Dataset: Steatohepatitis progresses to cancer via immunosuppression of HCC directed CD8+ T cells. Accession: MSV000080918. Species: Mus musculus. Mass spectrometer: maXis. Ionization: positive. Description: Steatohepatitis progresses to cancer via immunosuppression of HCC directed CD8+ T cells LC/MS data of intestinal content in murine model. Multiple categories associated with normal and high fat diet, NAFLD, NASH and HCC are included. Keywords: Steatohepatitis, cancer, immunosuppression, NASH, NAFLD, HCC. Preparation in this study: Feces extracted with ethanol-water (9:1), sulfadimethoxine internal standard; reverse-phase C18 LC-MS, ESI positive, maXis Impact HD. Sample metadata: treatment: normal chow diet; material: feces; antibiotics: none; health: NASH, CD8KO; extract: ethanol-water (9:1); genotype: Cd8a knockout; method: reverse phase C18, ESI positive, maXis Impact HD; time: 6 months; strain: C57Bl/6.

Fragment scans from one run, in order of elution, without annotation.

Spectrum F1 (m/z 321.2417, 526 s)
83.0858[52],89.0547[41]
95.0850[61],119.0902[65]
135.1181[37],137.0606[44]
139.1117[30],140.9972[47]
157.1010[27],173.0656[48]
178.0067[42],180.9505[35]
186.1127[51],189.1652[31]
199.1531[37],207.1759[32]
211.8306[27],237.0616[24]
249.2371[28],259.0656[49]
270.9783[45],276.1741[49]
277.1749[24],277.2187[32]
284.0616[37],298.2016[17]
305.2483[58],311.0703[24]
313.1868[42],319.1641[62]
319.2218[27],319.2500[45]
321.2394[1000]

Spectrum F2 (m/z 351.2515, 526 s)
93.0791[48],99.0788[24]
110.1055[40],117.0731[28]
123.1172[71],131.0024[33]
133.0856[36],151.0909[38]
168.0479[34],209.0821[29]
219.0365[31],230.1322[24]
231.1562[57],235.0920[30]
249.0755[28],259.1654[28]
280.2526[29],281.0897[26]
295.1237[24],303.6747[26]
304.6726[29],311.1834[132]
326.2678[31],329.2078[28]
330.2040[66],331.6800[29]
333.7329[58],334.2389[34]
338.2775[29],347.7260[27]
348.7464[92],349.1972[29]
349.2395[55],349.3053[48]
349.3412[120],351.2515[1000]

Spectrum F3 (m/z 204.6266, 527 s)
81.0692[76],82.0706[55]
95.0843[131],107.0837[60]
109.1000[60],112.9891[81]
131.0014[521],135.1150[64]
139.9580[45],149.0131[640]
149.1312[79],153.0016[29]
153.1299[79],159.9612[41]
184.1108[72],193.1190[1000]
194.1224[79],194.1788[60]
202.1227[138]

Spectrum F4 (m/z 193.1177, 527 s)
81.0717[175],83.0811[309]
105.0674[268],121.0998[309]
122.1049[237],135.0435[1000]
148.9776[289],149.0144[206]
150.9289[299],152.9876[381]
168.0271[268],177.1597[351]
193.1156[598]

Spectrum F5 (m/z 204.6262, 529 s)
79.0410[100],81.0690[383]
95.0873[230],107.0845[91]
112.9913[130],116.9669[91]
122.0973[78],123.1249[270]
131.0005[596],135.1189[196]
149.0124[717],149.1367[135]
152.0136[113],162.0481[122]
163.1502[139],167.0245[348]
173.0441[109],185.0315[222]
192.9872[109],193.0715[78]
193.1156[1000],193.1997[83]
193.8943[87],194.1198[113]
195.1372[178],202.1194[222]

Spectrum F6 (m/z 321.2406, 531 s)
93.0668[303],123.1155[281]
137.1073[225],139.9646[259]
145.0926[360],149.0129[483]
151.1023[270],167.0660[169]
173.1335[191],194.9851[270]
202.9559[214],207.1129[405]
223.2053[225],246.9875[202]
253.0730[180],259.1862[270]
272.0393[202],276.1416[371]
277.2215[303],279.1524[337]
290.9257[371],292.1872[438]
298.1960[405],303.0162[371]
304.0169[225],308.1851[214]
319.1982[236],319.2281[270]
319.3077[528],321.2399[1000]

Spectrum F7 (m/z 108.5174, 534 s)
83.9818[369],87.0056[492]
95.0145[385],96.0060[1000]
106.0152[446]

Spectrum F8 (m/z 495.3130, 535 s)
104.1049[202],109.1019[214]
154.9909[123],155.0147[271]
157.0701[101],176.1125[107]
184.0747[202],208.1328[104]
213.0894[114],255.1363[107]
277.1862[107],290.1115[104]
320.3344[499],321.3319[164]
331.1817[104],338.3472[252]
341.3078[738],342.3199[151]
355.3205[139],367.2340[104]
385.2498[104],399.2668[104]
418.3034[180],421.2751[132]
439.3555[173],449.7827[117]
474.3449[101],474.7146[136]
477.3075[233],478.3420[158]
485.3684[151],492.3465[1000]
493.2646[202],493.3481[672]
493.4243[161],495.3168[132]

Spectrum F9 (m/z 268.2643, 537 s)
74.8973[59],109.0923[68]
121.0329[84],128.1038[59]
131.0807[56],149.1026[80]
157.0175[61],163.1453[47]
177.0061[56],184.1745[136]
195.0190[61],196.2158[70]
203.1384[59],207.1056[63]
220.9359[75],221.1222[185]
221.1541[66],225.1145[49]
227.1535[70],249.1854[35]
251.1721[63],259.0227[49]
268.2669[1000]

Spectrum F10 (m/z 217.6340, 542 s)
81.0673[505],89.9441[54]
95.0840[263],96.0911[116]
97.0638[69],109.1053[152]
112.9900[311],113.9916[90]
116.9847[177],119.0855[101]
123.1223[90],131.0024[686]
132.9981[105],134.1047[76]
136.1169[123],136.9765[79]
145.0732[134],147.1196[155]
149.0126[1000],150.0146[72]
151.1084[112],151.1508[87]
153.9742[72],161.1263[97]
162.1328[123],167.0196[311]
175.1487[79],195.0157[79]
197.1216[783],197.2401[105]
203.1832[79],206.1282[874]
207.1307[137],216.0936[54]

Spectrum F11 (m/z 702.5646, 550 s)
184.0745[479],185.0782[40]
347.2034[29],347.2582[34]
348.2092[39],348.2880[1000]
349.2931[190],350.2939[43]
352.2932[26],374.2655[35]
377.2683[555],378.2715[101]
379.2781[61]

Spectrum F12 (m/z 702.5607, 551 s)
86.0950[27],147.1765[25]
184.0733[564],261.1430[24]
261.2251[21],279.2321[63]
347.2612[77],348.2150[31]
348.2876[1000],349.2910[203]
352.2581[24],374.2583[56]
375.7596[21],376.1973[24]
377.2668[413],378.2665[79]
379.2693[34],525.3394[29]
699.4520[22],699.5731[34]
700.4031[29],700.5472[28]

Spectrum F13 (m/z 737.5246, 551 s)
184.0755[233],245.2266[128]
263.2393[426],264.2465[120]
319.1886[146],334.1677[130]
335.1680[366],337.2065[145]
337.2724[156],338.2132[113]
338.2811[110],355.2778[124]
374.2207[110],374.2584[321]
377.2657[517],378.2718[1000]
379.2730[882],380.2757[391]
381.2562[134],381.7462[153]
382.2426[172],382.7415[114]
383.2495[792],383.7480[420]
384.2495[221],386.2548[623]
386.7594[420],409.1957[235]
411.2036[287],559.3904[230]
559.8938[140],560.3805[245]
560.8900[152],561.3854[186]
563.4022[458],563.8941[221]

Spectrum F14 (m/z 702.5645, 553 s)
103.0048[20],123.1215[21]
124.9994[26],147.1035[21]
157.0856[20],184.0304[47]
184.0748[721],185.0740[27]
229.1559[50],322.2651[20]
330.2459[21],337.1977[24]
345.1735[34],347.2095[28]
347.2573[108],348.2884[1000]
349.2951[146],350.2724[44]
350.2944[52],352.2560[41]
377.2673[742],378.2728[83]
379.2728[28],437.8790[21]
459.9643[24],544.4526[20]
686.4357[22],689.5386[21]
694.4017[20],699.5152[23]
700.4603[27],700.5250[25]
700.5601[23]

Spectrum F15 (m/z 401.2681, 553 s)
89.0700[54],120.0798[72]
126.0298[66],131.1614[49]
139.1507[52],141.1287[41]
155.0258[49],189.0095[45]
223.1465[66],242.1167[54]
263.2406[97],270.8953[97]
283.2231[74],305.2419[52]
313.2562[49],316.2625[82]
324.3242[41],333.2468[49]
337.2042[49],339.1803[54]
349.1353[76],356.2913[54]
360.2189[58],360.6565[47]
365.8139[103],374.7650[47]
381.3535[45],384.2459[56]
384.2944[45],387.2598[41]
389.7639[64],393.2138[52]
399.2706[126],399.3110[674]
399.3649[72],401.2678[1000]

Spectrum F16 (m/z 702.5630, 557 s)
86.0955[56],124.9984[46]
184.0749[832],197.1248[28]
219.0793[27],251.0998[29]
259.1565[29],278.2225[34]
279.2375[47],286.1742[28]
289.1727[34],298.2095[27]
308.1002[29],347.1542[31]
347.1871[36],347.2556[77]
348.2280[42],348.2872[1000]
349.2925[232],350.2022[35]
354.2863[33],357.2855[40]
374.2637[69],377.2661[671]
378.2723[161],472.3035[28]
473.3243[38],512.3041[30]
525.8882[48],559.2404[30]
657.4897[29],686.7065[36]
698.4816[32],699.3197[33]
699.4476[67],699.4976[29]

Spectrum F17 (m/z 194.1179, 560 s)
97.9916[101],100.9757[74]
109.1041[71],120.0776[65]
135.0437[342],136.0506[92]
171.1104[167],194.1206[1000]

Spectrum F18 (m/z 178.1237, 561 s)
83.0588[66],91.0518[76]
97.0754[98],115.9802[87]
119.0524[117],130.9942[117]
151.9127[49],154.9983[46]
178.1251[1000]

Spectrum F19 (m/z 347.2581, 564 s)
95.0501[86],131.0020[60]
171.1199[66],179.1448[69]
184.0736[57],188.0872[66]
211.0963[66],215.0291[72]
239.2332[57],245.8761[52]
271.1586[72],277.1743[72]
278.1447[37],307.2596[60]
313.2774[57],314.2028[69]
327.2484[75],329.1421[54]
331.2200[163],331.2913[80]
333.2212[77],341.1508[54]
345.2381[66],345.2953[40]
345.3407[63],347.2542[1000]

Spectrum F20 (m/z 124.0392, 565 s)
84.0800[19],124.0393[1000]

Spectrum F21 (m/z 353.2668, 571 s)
83.0844[62],85.0619[37]
90.0512[81],124.0312[51]
142.9948[51],155.0084[44]
157.0979[46],169.1230[35]
176.9932[58],181.0221[65]
184.0174[39],184.0767[79]
187.0651[69],198.9972[42]
199.0267[58],200.0474[56]
201.0212[35],205.1324[60]
230.1401[63],245.2238[81]
258.1847[53],263.2372[34]
308.3028[44],310.3065[72]
311.2726[35],312.1854[44]
329.1638[115],330.7263[63]
334.3204[56],337.3195[39]
338.3181[35],350.7653[37]
351.2196[62],351.2522[83]
351.2984[67],353.2659[1000]

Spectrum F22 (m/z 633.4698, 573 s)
86.0960[31],118.9193[14]
122.1045[13],172.0831[14]
174.9886[15],191.1837[18]
204.0987[20],222.1411[13]
225.1197[14],228.1666[15]
233.2057[15],304.2685[47]
306.2479[18],320.2192[15]
335.2263[43],337.2283[24]
349.2696[34],353.2643[54]
367.3257[13],407.7948[13]
408.2211[15],412.3671[13]
458.1935[16],463.3891[13]
472.3102[17],474.3153[16]
477.1421[15],540.2571[13]
598.3471[15],599.3152[18]
604.5368[15],616.4910[13]
630.4692[50],630.8563[21]
631.4362[41],633.4708[1000]

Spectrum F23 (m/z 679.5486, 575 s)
349.2731[547],350.2721[169]
350.7627[42],353.2678[1000]
354.2710[106],515.3976[49]
515.8969[20]

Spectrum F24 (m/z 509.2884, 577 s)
85.1010[15],86.0609[14]
86.0959[14],104.1067[29]
116.0698[15],142.0282[45]
143.0796[23],149.1349[19]
180.1049[14],184.0765[14]
188.0633[25],189.1590[17]
197.0966[18],231.1510[19]
273.2557[16],287.1795[28]
295.2035[20],313.2795[21]
319.2057[16],342.2758[23]
348.2567[44],349.2404[19]
349.7463[21],350.2575[35]
367.1856[26],370.3254[14]
383.2624[19],423.3770[16]
428.2698[15],431.2585[14]
445.2634[19],488.3557[19]
506.3384[24],506.3870[41]
507.3158[26],509.2886[1000]

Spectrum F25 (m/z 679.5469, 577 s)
349.2121[23],349.2727[647]
350.2727[153],353.2672[1000]
354.2701[111],515.9055[22]
677.4817[21]

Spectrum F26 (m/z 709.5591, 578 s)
184.0757[37],349.2730[50]
350.2684[33],353.2675[969]
354.2712[198],363.2705[40]
377.2695[45],379.2823[1000]
380.2871[166],381.2923[45]
528.4042[24],528.9160[23]
541.4194[23]

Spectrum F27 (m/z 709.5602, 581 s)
349.2746[62],350.2751[53]
353.2673[1000],354.2715[195]
355.2744[24],363.2651[41]
376.2756[27],379.2829[861]
380.2860[239],381.2882[20]
528.9096[23]

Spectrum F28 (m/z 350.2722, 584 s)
81.0667[85],109.1041[440]
145.1068[163],150.1131[177]
153.1064[213],159.0636[128]
161.1082[99],172.1229[142]
249.1538[191],264.2844[241]
268.1548[269],273.0230[142]
274.1606[241],286.1789[128]
287.1251[255],292.0289[142]
305.0556[269],306.3050[156]
313.2097[99],313.2837[227]
315.2162[99],331.2198[121]
331.2766[106],332.2839[128]
333.3103[149],334.2119[184]
334.3044[177],338.9452[113]
339.2212[277],343.2021[128]
345.9050[142],348.2112[234]
348.6836[113],350.2745[1000]

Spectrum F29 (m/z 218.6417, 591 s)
83.0841[89],93.0673[59]
95.0783[80],97.0970[71]
107.0860[44],109.0962[65]
113.0986[80],115.0131[74]
118.9995[71],121.1036[77]
131.0026[230],135.1210[103]
149.0119[398],149.1336[183]
150.0219[83],153.1250[65]
167.0235[56],170.0332[97]
178.1163[59],188.1082[80]
198.1295[212],207.1009[97]
207.1343[1000],216.2014[171]
217.1047[209]

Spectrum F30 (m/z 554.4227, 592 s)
107.0850[35],111.1167[60]
123.0293[26],131.0018[99]
137.0606[28],166.0492[29]
184.0785[28],196.0645[22]
207.1324[49],208.1375[26]
209.1281[23],228.1776[29]
244.1532[168],249.1431[35]
253.1581[38],256.8014[26]
321.2055[53],339.2194[297]
339.2876[50],357.2354[107]
376.1678[31],376.2762[1000]
376.7770[540],377.2759[67]
377.3975[28],377.7845[23]
381.3498[28],395.2581[65]
423.3547[23],535.5460[24]
548.8052[23],551.3879[50]
552.2791[24],552.3513[30]
552.4160[81],554.4214[247]

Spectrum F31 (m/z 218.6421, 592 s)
81.0687[48],93.0734[54]
95.0817[38],96.0878[70]
98.9749[42],110.1086[48]
121.0997[36],122.1028[52]
123.1209[60],126.1702[82]
131.0014[432],135.1176[100]
136.1225[66],149.0079[190]
167.0227[90],198.1334[72]
207.1338[1000],209.1313[106]
216.1389[128],217.1065[260]

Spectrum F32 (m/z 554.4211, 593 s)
86.0962[23],95.0852[22]
97.0682[23],97.1024[31]
116.0723[36],126.0914[22]
149.0113[52],184.0778[23]
207.1364[102],223.0465[31]
238.0890[25],244.1524[114]
246.1528[22],283.2571[25]
321.2206[36],331.2679[22]
336.8533[28],339.2216[241]
357.2337[79],362.2247[29]
375.2789[25],376.2747[1000]
376.4540[58],376.7775[409]
377.2738[78],377.3275[29]
377.7771[38],378.7755[23]
395.2499[32],413.2534[38]
491.4072[22],551.3908[59]
552.3758[35],552.4289[34]
552.4800[40],554.4230[180]

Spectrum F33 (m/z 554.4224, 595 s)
103.0901[28],112.0258[56]
130.0539[31],131.0008[43]
142.0875[27],149.0129[40]
153.0638[31],166.0550[32]
176.1551[33],184.0711[31]
198.0826[28],216.9078[34]
244.1533[192],270.1287[32]
321.1225[31],321.2129[85]
322.2169[34],338.2897[27]
339.2209[220],339.2926[39]
357.2389[57],358.2404[48]
376.2744[1000],376.7769[571]
377.2707[105],377.7919[46]
378.2814[34],395.2244[42]
395.2524[28],551.2518[45]
551.3380[55],551.4650[40]
552.3248[39],552.4174[51]
552.4917[28],554.4237[240]

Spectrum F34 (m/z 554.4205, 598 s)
105.0678[52],106.0660[47]
134.0897[54],135.1127[46]
164.1139[47],167.0313[76]
185.1278[51],188.1084[54]
196.0644[57],198.1229[51]
207.1246[47],223.0506[71]
297.2824[52],321.2233[111]
333.0304[63],339.2113[81]
357.2300[78],371.7608[54]
376.2774[1000],376.7750[687]
377.2861[66],378.2147[59]
378.2749[54],395.2538[78]
396.7845[47],397.2792[52]
407.2267[52],509.4034[49]
512.8038[52],525.3670[63]
535.4725[52],551.4034[71]
552.3359[76],552.4129[128]
552.4916[54],554.4156[228]

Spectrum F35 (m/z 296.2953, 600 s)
83.0872[79],108.0834[79]
112.1160[95],123.1164[132]
128.0981[85],129.1129[79]
129.9866[69],135.1150[79]
157.1549[85],158.9619[79]
159.0616[69],159.0755[88]
165.1332[63],184.0724[69]
190.0494[85],214.1053[63]
220.0329[126],230.7997[126]
251.1671[79],272.9043[47]
279.2413[85],290.1970[104]
292.1885[104],292.6993[79]
296.2984[1000]

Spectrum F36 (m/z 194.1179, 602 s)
120.0745[54],131.0008[39]
135.0435[237],136.0483[120]
152.0929[59],163.0874[108]
166.1004[49],181.1047[56]
194.1207[1000]

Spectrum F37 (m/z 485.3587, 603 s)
76.0350[8],81.0334[9]
115.0874[8],130.0489[9]
143.1388[9],178.1724[8]
200.9813[7],206.0808[9]
207.1772[10],228.1820[8]
249.1863[8],280.2132[8]
299.2537[10],305.6808[7]
313.2751[43],337.1895[8]
337.3192[8],344.2536[12]
345.3538[11],356.3156[19]
367.2932[8],416.8729[11]
425.3014[13],432.2297[9]
442.3207[10],448.3595[8]
453.3673[11],454.3047[11]
454.3645[10],457.2395[9]
462.9207[10],476.3878[8]
482.3522[22],483.2971[19]
483.3799[218],485.3603[1000]

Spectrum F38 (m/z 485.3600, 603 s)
95.0855[8],131.0380[6]
142.0787[7],157.0073[6]
214.0896[8],225.1934[6]
242.1727[7],245.1532[8]
252.9198[10],265.1439[6]
277.0991[7],281.1213[9]
301.9594[7],312.0836[7]
313.2769[8],321.3113[8]
326.9903[6],337.2958[6]
339.2131[6],350.3213[7]
376.2835[6],390.1811[9]
399.2578[7],412.2773[8]
416.9868[9],427.3503[14]
437.7991[7],439.3028[8]
453.3684[7],457.3209[9]
466.3203[7],482.3324[13]
482.3695[22],483.3199[21]
483.3792[118],485.3605[1000]

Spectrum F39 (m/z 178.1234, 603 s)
91.0517[56],119.0498[169]
136.1166[71],162.0930[62]
178.1254[1000]

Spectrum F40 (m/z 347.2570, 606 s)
85.0618[65],137.1343[50]
163.0475[84],187.1494[44]
201.0491[68],205.1616[55]
226.1248[29],249.1856[29]
250.1549[102],259.2068[76]
271.1001[52],278.8972[52]
282.7353[117],283.1303[50]
292.3413[70],304.1001[39]
307.2633[78],314.7038[73]
326.2262[52],329.1956[65]
336.1555[47],339.7087[52]
345.2415[496],345.3004[91]
345.3416[68],347.2541[1000]
